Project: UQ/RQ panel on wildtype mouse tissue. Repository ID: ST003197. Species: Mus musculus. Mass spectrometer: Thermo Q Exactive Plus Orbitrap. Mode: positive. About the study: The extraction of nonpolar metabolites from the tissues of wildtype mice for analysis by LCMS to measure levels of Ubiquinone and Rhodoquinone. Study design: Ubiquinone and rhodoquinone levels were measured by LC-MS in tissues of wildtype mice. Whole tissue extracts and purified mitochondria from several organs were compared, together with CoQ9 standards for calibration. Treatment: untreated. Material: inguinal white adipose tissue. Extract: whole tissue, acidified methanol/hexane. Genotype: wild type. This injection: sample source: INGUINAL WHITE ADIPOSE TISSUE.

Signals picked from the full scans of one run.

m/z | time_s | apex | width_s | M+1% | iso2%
817.6 | 372 | 1.1e4 | 6 | - | -
698.5 | 372 | 1.0e4 | 18 | - | -
697.4 | 372 | 1.0e4 | 6 | - | -
743.5 | 372 | 9.8e3 | 12 | - | -
829.6 | 372 | 1.4e4 | 5 | - | -
646.8 | 372 | 1.2e4 | 13 | - | -
694.6 | 373 | 1.6e4 | 6 | 52 | -
670.6 | 373 | 1.6e4 | 11 | - | -
649.5 | 373 | 1.5e4 | 5 | 59 | -
922.2 | 373 | 8.8e3 | 4 | - | -
961.7 | 374 | 3.0e4 | 25 | 75 | -
673.5 | 374 | 2.5e4 | 26 | - | -
611.4 | 374 | 2.1e4 | 3 | - | -
691.5 | 374 | 1.5e4 | 33 | - | -
757.6 | 374 | 1.5e4 | 33 | - | -
735.5 | 374 | 1.3e4 | 9 | - | -
831.6 | 374 | 1.2e4 | 10 | - | -
633.6 | 374 | 1.1e4 | 12 | - | -
682.6 | 374 | 1.0e4 | 10 | - | -
822.6 | 374 | 9.9e3 | 41 | - | -
798.6 | 374 | 9.8e3 | 9 | - | -
657.5 | 375 | 2.4e4 | 10 | - | -
987.7 | 375 | 1.5e4 | 36 | - | -
815.6 | 375 | 1.3e4 | 4 | - | -
958.7 | 375 | 1.3e4 | 17 | - | -
820.6 | 375 | 1.3e4 | 3 | - | -
910.2 | 375 | 1.1e4 | 7 | - | -
804.6 | 375 | 9.4e3 | 10 | - | -
621.5 | 375 | 3.0e4 | 3 | - | -
880.7 | 375 | 2.5e4 | 3 | - | -
774.6 | 375 | 1.4e4 | 9 | - | -
697.6 | 375 | 1.0e4 | 11 | - | -
826.7 | 375 | 9.9e3 | 3 | - | -
606.4 | 375 | 9.0e3 | 16 | - | -
848.8 | 376 | 3.0e4 | 3 | - | -
951.2 | 376 | 1.7e4 | 8 | 72 | -
704.5 | 376 | 1.4e4 | 17 | - | -
676.4 | 377 | 3.7e4 | 10 | - | -
926.8 | 377 | 3.3e4 | 2 | - | -
925.2 | 377 | 2.8e4 | 14 | - | -
938.2 | 377 | 2.7e4 | 9 | 69 | -
897.2 | 377 | 1.5e4 | 13 | 89 | -
882.8 | 377 | 3.2e4 | 6 | - | -
752.5 | 377 | 2.3e4 | 216 | - | -
613.6 | 377 | 2.3e4 | 4 | - | -
766.5 | 377 | 2.2e4 | 14 | - | -
829.6 | 378 | 1.8e4 | 4 | - | -
988.7 | 378 | 1.4e4 | 33 | - | -
629.5 | 378 | 2.8e4 | 21 | - | -
880.7 | 378 | 2.7e4 | 4 | - | -
927.8 | 378 | 2.0e4 | 5 | - | -
672.5 | 378 | 2.0e4 | 11 | - | -
918.2 | 378 | 1.3e4 | 12 | - | -
675.5 | 379 | 2.0e4 | 23 | - | -
833.6 | 379 | 1.1e4 | 6 | - | -
608.6 | 379 | 9.7e3 | 6 | - | -
628.5 | 380 | 2.6e4 | 18 | - | -
697.6 | 380 | 1.6e4 | 4 | - | -
884.2 | 380 | 1.5e4 | 7 | - | -
827.7 | 380 | 1.4e4 | 5 | - | -
682.6 | 380 | 1.3e4 | 6 | - | -
928.8 | 380 | 1.3e4 | 6 | - | -
650.4 | 381 | 3.7e4 | 15 | - | -
646.5 | 381 | 1.4e4 | 18 | - | -
871.2 | 381 | 1.0e4 | 12 | - | -
624.4 | 382 | 1.4e4 | 12 | - | -
618.6 | 382 | 1.2e4 | 12 | - | -
772.6 | 382 | 9.0e3 | 7 | - | -
639.6 | 382 | 2.4e4 | 12 | - | -
899.2 | 382 | 1.4e4 | 12 | - | -
684.4 | 382 | 9.4e3 | 33 | - | -
926.2 | 383 | 1.9e4 | 15 | - | -
648.5 | 383 | 1.1e4 | 18 | - | -
743.4 | 383 | 9.5e3 | 18 | - | -
815.7 | 383 | 2.5e4 | 9 | - | -
912.2 | 383 | 2.0e4 | 15 | 79 | -
659.5 | 383 | 1.9e4 | 8 | - | -
600.6 | 383 | 1.6e4 | 3 | - | -
661.5 | 383 | 1.3e4 | 17 | - | -
817.6 | 383 | 1.1e4 | 17 | - | -
757.6 | 384 | 1.8e4 | 4 | - | -
774.6 | 384 | 1.6e4 | 9 | - | -
758.6 | 384 | 1.5e4 | 18 | - | -
632.7 | 384 | 1.5e4 | 3 | 53 | -
626.6 | 384 | 1.3e4 | 6 | - | -
738.5 | 384 | 1.0e4 | 53 | - | -
654.6 | 385 | 1.9e4 | 8 | - | -
670.6 | 385 | 1.4e4 | 10 | - | -
901.8 | 385 | 2.1e4 | 7 | - | -
659.5 | 385 | 1.7e4 | 9 | - | -
636.6 | 385 | 1.6e4 | 8 | - | -
854.7 | 385 | 1.6e4 | 2 | - | -
824.6 | 385 | 1.1e4 | 15 | - | -
602.5 | 386 | 1.7e4 | 10 | - | -
618.6 | 386 | 1.5e4 | 2 | - | -
799.7 | 386 | 1.4e4 | 6 | 63 | -
674.4 | 386 | 1.3e4 | 11 | - | -
626.6 | 386 | 1.2e4 | 4 | - | -
780.6 | 386 | 9.3e3 | 2 | - | -
633.6 | 386 | 8.6e3 | 4 | - | -
629.6 | 386 | 1.2e4 | 4 | - | -
977.7 | 386 | 1.0e4 | 15 | - | -
686.4 | 387 | 3.5e4 | 9 | - | -
816.7 | 387 | 1.7e4 | 18 | - | -
646.8 | 387 | 1.7e4 | 12 | - | -
771.6 | 387 | 1.3e4 | 8 | - | -
729.5 | 387 | 1.2e4 | 19 | - | -
743.5 | 387 | 1.0e4 | 17 | - | -
608.6 | 388 | 9.8e3 | 10 | - | -
624.6 | 388 | 1.4e4 | 7 | - | -
641.6 | 389 | 3.3e4 | 11 | 24 | -
636.6 | 389 | 2.2e4 | 4 | - | -
610.2 | 389 | 1.4e4 | 22 | - | -
854.7 | 389 | 1.3e4 | 8 | - | -
656.5 | 389 | 1.1e4 | 5 | - | -
652.6 | 389 | 1.0e4 | 5 | - | -
926.8 | 389 | 2.8e4 | 7 | - | -
951.8 | 389 | 2.2e4 | 9 | 72 | -
651.5 | 389 | 1.1e4 | 7 | - | -
902.7 | 390 | 1.7e4 | 22 | - | -
958.7 | 390 | 1.5e4 | 13 | - | -
698.6 | 390 | 1.5e4 | 7 | - | -
850.7 | 390 | 1.0e4 | 15 | - | -
715.5 | 391 | 1.2e4 | 7 | - | -
661.5 | 391 | 1.2e4 | 9 | - | -
966.7 | 391 | 1.0e4 | 7 | - | -
662.7 | 391 | 9.8e3 | 10 | - | -
700.5 | 391 | 9.6e3 | 6 | - | -
906.7 | 391 | 3.5e4 | 23 | - | -
681.5 | 391 | 2.6e4 | 26 | - | -
657.5 | 391 | 2.5e4 | 20 | - | -
773.6 | 391 | 2.2e4 | 27 | - | -
888.7 | 391 | 1.8e4 | 4 | - | -
812.6 | 391 | 1.7e4 | 20 | - | -
687.4 | 391 | 1.7e4 | 23 | - | -
862.6 | 391 | 1.3e4 | 12 | - | -
714.7 | 391 | 1.1e4 | 10 | - | -
804.6 | 391 | 1.0e4 | 15 | - | -
609.6 | 391 | 9.4e3 | 25 | - | -
857.7 | 392 | 3.4e4 | 8 | - | -
900.8 | 392 | 2.7e4 | 7 | - | -
797.6 | 392 | 2.5e4 | 10 | - | -
835.6 | 392 | 2.3e4 | 59 | - | -
757.6 | 392 | 1.8e4 | 11 | - | -
817.6 | 392 | 1.6e4 | 4 | - | -
656.5 | 392 | 1.3e4 | 9 | - | -
849.6 | 392 | 1.3e4 | 52 | - | -
960.7 | 392 | 1.2e4 | 20 | - | -
796.6 | 392 | 1.2e4 | 3 | - | -
968.7 | 392 | 1.2e4 | 9 | - | -
974.7 | 392 | 1.2e4 | 4 | - | -
771.5 | 392 | 1.1e4 | 12 | - | -
636.6 | 393 | 2.3e4 | 9 | 46 | -
625.5 | 393 | 1.8e4 | 7 | - | -
704.5 | 393 | 1.3e4 | 12 | - | -
989.7 | 393 | 1.2e4 | 15 | - | -
997.8 | 393 | 1.2e4 | 14 | 76 | -
633.6 | 393 | 1.2e4 | 7 | - | -
602.6 | 393 | 1.2e4 | 3 | - | -
772.6 | 393 | 1.1e4 | 28 | - | -
670.6 | 393 | 2.6e4 | 10 | - | -
616.6 | 393 | 2.3e4 | 18 | - | -
624.6 | 393 | 1.6e4 | 7 | - | -
771.6 | 393 | 1.3e4 | 5 | - | -
981.8 | 393 | 1.3e4 | 12 | 78 | -
834.7 | 393 | 1.2e4 | 4 | - | -
749.5 | 393 | 1.2e4 | 17 | - | -
815.6 | 393 | 1.2e4 | 6 | - | -
674.5 | 393 | 1.1e4 | 6 | - | -
700.5 | 393 | 9.2e3 | 14 | - | -
765.5 | 393 | 8.8e3 | 9 | - | -
686.4 | 394 | 3.4e4 | 9 | - | -
857.7 | 394 | 3.1e4 | 3 | - | -
611.6 | 394 | 2.9e4 | 15 | - | -
643.5 | 394 | 1.1e4 | 26 | - | -
808.6 | 394 | 1.0e4 | 6 | - | -
662.4 | 394 | 1.0e4 | 9 | - | -
977.7 | 394 | 9.7e3 | 4 | - | -
774.6 | 394 | 1.3e4 | 7 | - | -
836.8 | 394 | 9.9e3 | 15 | - | -
672.5 | 395 | 2.0e4 | 118 | - | -
695.6 | 395 | 1.0e4 | 5 | - | -
662.6 | 395 | 9.3e3 | 15 | - | -
674.5 | 395 | 9.2e3 | 4 | - | -
698.7 | 397 | 1.8e4 | 8 | - | -
683.6 | 397 | 1.5e4 | 14 | - | -
664.6 | 398 | 3.6e4 | 18 | - | -
834.8 | 398 | 3.2e4 | 7 | 57 | -
694.6 | 398 | 2.2e4 | 19 | 53 | -
851.7 | 398 | 2.1e4 | 3 | - | -
719.5 | 398 | 1.3e4 | 8 | - | -
615.6 | 399 | 4.0e4 | 16 | - | -
857.7 | 399 | 3.9e4 | 9 | - | -
943.7 | 399 | 3.5e4 | 9 | - | -
682.6 | 399 | 3.4e4 | 22 | 46 | -
926.8 | 399 | 2.1e4 | 5 | - | -
843.7 | 399 | 2.0e4 | 5 | - | -
643.4 | 399 | 1.6e4 | 17 | - | -
757.6 | 399 | 1.5e4 | 4 | - | -
617.5 | 399 | 1.3e4 | 17 | - | -
703.5 | 399 | 1.3e4 | 39 | - | -
817.6 | 399 | 1.3e4 | 2 | - | -
779.6 | 399 | 1.2e4 | 10 | - | -
646.8 | 399 | 1.2e4 | 9 | - | -
854.7 | 399 | 1.1e4 | 13 | - | -
627.5 | 399 | 1.0e4 | 19 | - | -
637.4 | 399 | 9.9e3 | 15 | - | -
742.6 | 399 | 8.9e3 | 8 | - | -
624.6 | 399 | 1.7e4 | 6 | 45 | -
829.6 | 399 | 1.6e4 | 6 | - | -
833.6 | 399 | 1.4e4 | 5 | - | -
794.6 | 399 | 1.0e4 | 11 | - | -
665.6 | 400 | 1.8e4 | 14 | - | -
851.7 | 401 | 1.9e4 | 6 | - | -
652.6 | 401 | 1.8e4 | 12 | - | -
617.5 | 401 | 1.3e4 | 4 | - | -
818.6 | 401 | 1.0e4 | 39 | - | -
706.5 | 401 | 1.0e4 | 39 | - | -
714.7 | 401 | 9.2e3 | 8 | - | -
795.6 | 402 | 1.4e4 | 45 | - | -
618.6 | 402 | 1.5e4 | 13 | 49 | -
671.5 | 403 | 3.1e4 | 151 | - | -
686.4 | 403 | 3.1e4 | 8 | - | -
773.6 | 403 | 2.9e4 | 15 | - | -
610.6 | 403 | 2.8e4 | 2 | - | -
827.6 | 403 | 2.0e4 | 6 | - | -
721.5 | 403 | 1.3e4 | 43 | - | -
954.3 | 403 | 1.3e4 | 7 | - | -
656.5 | 403 | 1.2e4 | 8 | - | -
968.7 | 403 | 1.0e4 | 4 | - | -
782.7 | 403 | 9.4e3 | 25 | - | -
963.7 | 404 | 3.4e4 | 24 | - | -
973.7 | 404 | 3.1e4 | 11 | - | -
673.5 | 404 | 2.8e4 | 44 | - | -
953.7 | 404 | 2.8e4 | 8 | - | -
648.5 | 404 | 2.1e4 | 31 | - | -
675.5 | 404 | 2.0e4 | 38 | - | -
659.5 | 404 | 1.8e4 | 13 | - | -
817.6 | 404 | 1.7e4 | 5 | - | -
843.7 | 404 | 1.7e4 | 7 | 58 | -
989.7 | 404 | 1.7e4 | 15 | - | -
730.6 | 404 | 1.6e4 | 31 | - | -
757.6 | 404 | 1.3e4 | 9 | - | -
966.7 | 404 | 1.2e4 | 7 | - | -
991.7 | 404 | 1.2e4 | 7 | - | -
807.6 | 404 | 1.2e4 | 10 | - | -
741.5 | 404 | 1.0e4 | 7 | 54 | -
626.6 | 404 | 9.7e3 | 17 | - | -
854.7 | 404 | 2.8e4 | 3 | - | -
628.5 | 404 | 2.6e4 | 17 | - | -
688.5 | 404 | 2.0e4 | 97 | 62 | -
848.8 | 405 | 4.0e4 | 3 | 41 | -
766.5 | 405 | 2.1e4 | 15 | - | -
725.5 | 405 | 1.1e4 | 9 | - | -
926.8 | 405 | 4.0e4 | 7 | - | -
931.8 | 405 | 3.9e4 | 4 | - | -
676.4 | 405 | 2.6e4 | 11 | - | -
940.3 | 405 | 2.3e4 | 12 | 67 | -
953.3 | 405 | 2.0e4 | 6 | - | -
974.7 | 405 | 1.8e4 | 15 | - | -
657.4 | 405 | 1.8e4 | 5 | - | -
990.7 | 405 | 1.8e4 | 20 | - | -
704.5 | 405 | 1.4e4 | 28 | - | -
743.5 | 405 | 1.1e4 | 7 | - | -
928.8 | 406 | 3.2e4 | 4 | 52 | -
899.2 | 406 | 1.1e4 | 6 | - | -
877.8 | 407 | 1.8e4 | 5 | - | -
613.6 | 408 | 2.2e4 | 4 | - | -
928.8 | 408 | 2.0e4 | 3 | - | -
771.6 | 408 | 1.1e4 | 4 | - | -
907.2 | 408 | 1.0e4 | 7 | - | -
796.6 | 408 | 9.4e3 | 9 | - | -
649.4 | 409 | 2.8e4 | 86 | - | -
629.5 | 409 | 2.3e4 | 15 | - | -
656.5 | 409 | 9.5e3 | 4 | - | -
857.8 | 409 | 2.3e4 | 5 | 52 | -
927.2 | 409 | 2.2e4 | 11 | 85 | -
850.8 | 410 | 2.8e4 | 4 | - | -
743.4 | 410 | 1.1e4 | 14 | - | -
742.6 | 410 | 9.2e3 | 12 | - | -
855.7 | 410 | 4.0e4 | 6 | - | -
877.8 | 410 | 2.6e4 | 6 | - | -
817.6 | 410 | 1.0e4 | 2 | - | -
628.5 | 411 | 2.7e4 | 18 | - | -
979.7 | 412 | 1.2e4 | 31 | - | -
667.6 | 412 | 3.5e4 | 12 | - | -
853.2 | 412 | 3.1e4 | 9 | - | -
854.2 | 412 | 2.9e4 | 9 | 72 | -
964.7 | 412 | 2.4e4 | 25 | - | -
822.7 | 412 | 2.3e4 | 5 | - | -
766.5 | 412 | 2.1e4 | 6 | - | -
914.2 | 412 | 1.8e4 | 12 | 61 | -
817.6 | 412 | 1.3e4 | 12 | - | -
838.2 | 412 | 1.1e4 | 7 | - | -
656.5 | 413 | 1.2e4 | 4 | - | -
756.6 | 413 | 1.1e4 | 6 | - | -
626.6 | 413 | 9.6e3 | 4 | - | -
875.3 | 413 | 8.8e3 | 12 | - | -
877.8 | 414 | 1.4e4 | 3 | - | -
822.8 | 415 | 2.9e4 | 2 | 47 | -
757.6 | 415 | 2.0e4 | 12 | - | -
696.6 | 415 | 2.0e4 | 4 | - | -
873.7 | 415 | 1.9e4 | 16 | - | -
698.8 | 415 | 8.8e3 | 11 | - | -
850.8 | 415 | 3.2e4 | 6 | 30 | -
657.5 | 415 | 2.3e4 | 4 | - | -
610.6 | 415 | 2.2e4 | 8 | 40 | -
629.5 | 415 | 2.2e4 | 6 | - | -
874.2 | 415 | 1.0e4 | 7 | - | -
656.5 | 415 | 1.0e4 | 3 | - | -
901.2 | 416 | 1.2e4 | 9 | - | -
888.8 | 417 | 2.0e4 | 23 | - | -
774.6 | 417 | 1.5e4 | 14 | - | -
715.5 | 417 | 9.7e3 | 6 | - | -
668.6 | 417 | 3.0e4 | 13 | - | -
857.7 | 417 | 2.2e4 | 7 | - | -
860.7 | 417 | 1.3e4 | 15 | - | -
743.5 | 417 | 1.1e4 | 12 | - | -
772.6 | 417 | 8.7e3 | 9 | - | -
901.8 | 418 | 3.8e4 | 6 | - | -
638.6 | 418 | 2.4e4 | 12 | - | -
657.5 | 418 | 2.0e4 | 4 | - | -
656.5 | 418 | 1.2e4 | 3 | - | -
943.7 | 418 | 2.8e4 | 15 | 67 | -
629.5 | 418 | 2.2e4 | 7 | - | -
845.7 | 418 | 1.3e4 | 5 | - | -
780.6 | 418 | 1.2e4 | 2 | - | -
956.7 | 418 | 1.2e4 | 22 | - | -
646.8 | 418 | 1.0e4 | 14 | - | -
615.6 | 419 | 3.8e4 | 10 | - | -
659.5 | 419 | 1.6e4 | 4 | - | -
667.5 | 419 | 1.5e4 | 29 | - | -
689.5 | 419 | 1.3e4 | 47 | - | -
633.6 | 419 | 1.0e4 | 4 | - | -
765.5 | 419 | 9.0e3 | 9 | - | -
610.6 | 420 | 2.5e4 | 11 | 43 | -
904.7 | 420 | 1.7e4 | 18 | - | -
926.8 | 420 | 1.3e4 | 9 | - | -
623.4 | 420 | 9.5e3 | 14 | - | -
696.7 | 421 | 2.8e4 | 9 | - | -
957.8 | 421 | 1.2e4 | 4 | - | -
741.5 | 421 | 9.7e3 | 18 | - | -
960.7 | 421 | 9.6e3 | 26 | - | -
773.6 | 422 | 2.2e4 | 23 | - | -
659.5 | 422 | 1.8e4 | 4 | - | -
771.6 | 422 | 1.5e4 | 9 | - | -
803.6 | 422 | 1.5e4 | 27 | - | -
829.6 | 422 | 1.4e4 | 9 | - | -
656.5 | 422 | 1.3e4 | 4 | - | -
943.7 | 422 | 2.1e4 | 4 | - | -
824.6 | 422 | 9.6e3 | 37 | - | -
958.8 | 423 | 8.8e3 | 10 | - | -
668.6 | 424 | 3.4e4 | 10 | - | -
628.5 | 424 | 2.4e4 | 4 | - | -
657.5 | 424 | 1.9e4 | 6 | - | -
972.7 | 424 | 1.2e4 | 21 | - | -
667.6 | 424 | 1.1e4 | 16 | - | -
782.7 | 424 | 1.0e4 | 20 | - | -
877.7 | 425 | 2.7e4 | 14 | 81 | -
629.5 | 425 | 2.2e4 | 17 | - | -
675.5 | 425 | 1.9e4 | 39 | - | -
829.6 | 425 | 1.6e4 | 2 | - | -
796.6 | 425 | 1.1e4 | 10 | - | -
633.6 | 425 | 9.5e3 | 11 | - | -
756.6 | 425 | 9.0e3 | 30 | - | -
700.5 | 425 | 9.4e3 | 17 | - | -
638.6 | 426 | 2.5e4 | 13 | - | -
771.6 | 426 | 1.2e4 | 9 | - | -
611.6 | 426 | 1.1e4 | 9 | - | -
788.9 | 426 | 8.8e3 | 23 | - | -
906.7 | 426 | 4.0e4 | 13 | - | -
702.4 | 426 | 3.3e4 | 24 | - | -
774.6 | 426 | 1.8e4 | 9 | - | -
873.8 | 426 | 1.6e4 | 8 | - | -
851.7 | 426 | 1.5e4 | 19 | - | -
815.6 | 426 | 1.4e4 | 22 | - | -
829.6 | 426 | 1.3e4 | 10 | - | -
880.8 | 427 | 4.0e4 | 2 | - | -
943.7 | 427 | 2.9e4 | 7 | - | -
681.5 | 427 | 2.8e4 | 22 | 29 | -
696.7 | 427 | 2.6e4 | 5 | - | -
890.8 | 427 | 1.6e4 | 12 | - | -
730.6 | 427 | 1.3e4 | 15 | - | -
977.7 | 427 | 1.0e4 | 15 | - | -
742.6 | 427 | 8.7e3 | 15 | - | -
610.6 | 428 | 2.1e4 | 10 | - | -
962.7 | 428 | 1.4e4 | 19 | - | -
978.7 | 428 | 1.1e4 | 7 | - | -
889.8 | 429 | 2.8e4 | 7 | - | -
610.2 | 429 | 1.2e4 | 15 | - | -
626.7 | 429 | 2.2e4 | 16 | - | -
863.8 | 429 | 1.9e4 | 8 | 65 | -
857.7 | 430 | 3.8e4 | 13 | - | -
903.8 | 430 | 2.5e4 | 3 | - | -
757.6 | 430 | 1.9e4 | 11 | - | -
856.7 | 430 | 1.8e4 | 27 | - | -
656.5 | 430 | 1.3e4 | 9 | - | -
817.6 | 430 | 1.2e4 | 12 | - | -
601.5 | 431 | 2.3e4 | 6 | 38 | -
666.5 | 431 | 1.9e4 | 12 | - | -
